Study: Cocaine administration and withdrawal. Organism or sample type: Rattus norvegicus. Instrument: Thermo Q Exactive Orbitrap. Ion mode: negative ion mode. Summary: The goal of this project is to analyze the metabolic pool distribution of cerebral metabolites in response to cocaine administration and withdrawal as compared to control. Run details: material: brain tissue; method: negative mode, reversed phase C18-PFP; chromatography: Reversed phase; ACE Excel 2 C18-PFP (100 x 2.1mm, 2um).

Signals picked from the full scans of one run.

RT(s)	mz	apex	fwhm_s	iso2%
309	847.6	1.9e4	3	-
309	784.9	1.5e4	2	-
309	449.4	1.4e4	2	-
309	492.8	1.4e4	2	-
309	430.2	1.3e4	2	-
309	951.2	1.3e4	2	-
309	741.0	1.3e4	4	-
309	701.0	1.2e4	4	-
309	612.4	9.6e3	2	-
309	858.3	8.6e3	2	-
309	305.2	8.2e3	8	-
309	905.0	7.6e3	4	-
309	408.4	7.4e3	2	-
309	710.4	6.4e3	6	-
309	803.4	6.2e3	4	-
309	448.4	2.2e4	2	-
309	235.2	1.7e4	2	-
309	381.3	1.4e4	3	-
309	416.3	9.2e3	3	-
309	762.6	8.0e3	3	-
309	431.3	8.0e3	7	-
309	581.3	7.2e3	4	-
309	580.5	6.2e3	6	-
309	809.7	5.8e3	2	-
309	267.3	3.6e4	2	-
309	402.2	2.8e4	2	-
309	475.2	1.6e4	3	-
309	822.1	1.1e4	4	-
309	564.3	8.8e3	2	-
309	743.3	6.9e3	4	-
309	871.2	6.9e3	5	-
309	404.2	6.4e3	6	-
309	533.2	6.0e3	4	-
309	982.0	5.6e3	7	-
309	839.4	5.6e3	5	-
310	319.3	3.4e4	4	-
310	872.6	3.1e4	2	-
310	887.2	2.7e4	3	-
310	541.2	2.4e4	3	-
310	268.4	2.1e4	3	-
310	513.0	1.8e4	4	-
310	648.4	1.6e4	4	-
310	476.2	1.5e4	2	-
310	967.4	1.4e4	2	-
310	447.4	1.3e4	5	-
310	797.2	1.3e4	3	-
310	806.7	1.3e4	2	-
310	514.3	1.1e4	2	-
310	566.4	9.7e3	6	-
310	778.4	9.0e3	3	-
310	988.0	8.9e3	2	-
310	909.4	8.1e3	3	-
310	507.3	8.0e3	3	-
310	359.6	7.9e3	2	-
310	516.4	7.6e3	5	-
310	443.4	7.5e3	4	-
310	694.5	7.4e3	3	-
310	997.6	7.3e3	4	-
310	628.5	7.0e3	6	-
310	522.6	6.9e3	4	-
310	674.4	6.8e3	4	-
310	623.3	6.6e3	3	-
310	954.8	6.5e3	7	-
310	932.0	5.8e3	3	-
310	817.3	5.5e3	4	-
310	749.4	3.6e4	2	-
310	726.8	3.0e4	2	-
310	399.2	2.2e4	2	-
310	950.7	2.1e4	2	-
310	203.2	1.7e4	2	-
310	421.3	1.7e4	3	-
310	429.7	1.5e4	2	-
310	865.5	1.3e4	2	-
310	808.7	1.1e4	5	-
310	257.2	1.1e4	4	-
310	505.3	1.1e4	6	-
310	650.5	9.9e3	2	-
310	768.8	9.1e3	6	-
310	484.4	8.9e3	4	-
310	425.3	7.1e3	4	-
310	697.3	7.0e3	4	-
310	672.6	7.0e3	6	-
310	717.8	6.3e3	6	-
310	801.7	5.9e3	5	-
310	919.0	5.8e3	4	-
310	446.6	2.0e4	1	-
310	766.4	1.6e4	2	-
310	705.2	1.5e4	3	24
310	526.9	1.4e4	3	-
310	627.3	9.8e3	2	-
310	386.2	9.4e3	2	-
310	586.6	6.5e3	3	-
310	85.0	6.3e3	12	-
310	576.5	6.1e3	7	-
310	618.4	6.1e3	6	-
310	137.1	6.1e3	4	-
310	655.4	5.6e3	2	-
311	281.2	2.7e4	2	-
311	263.3	2.5e4	2	-
311	385.3	2.1e4	2	-
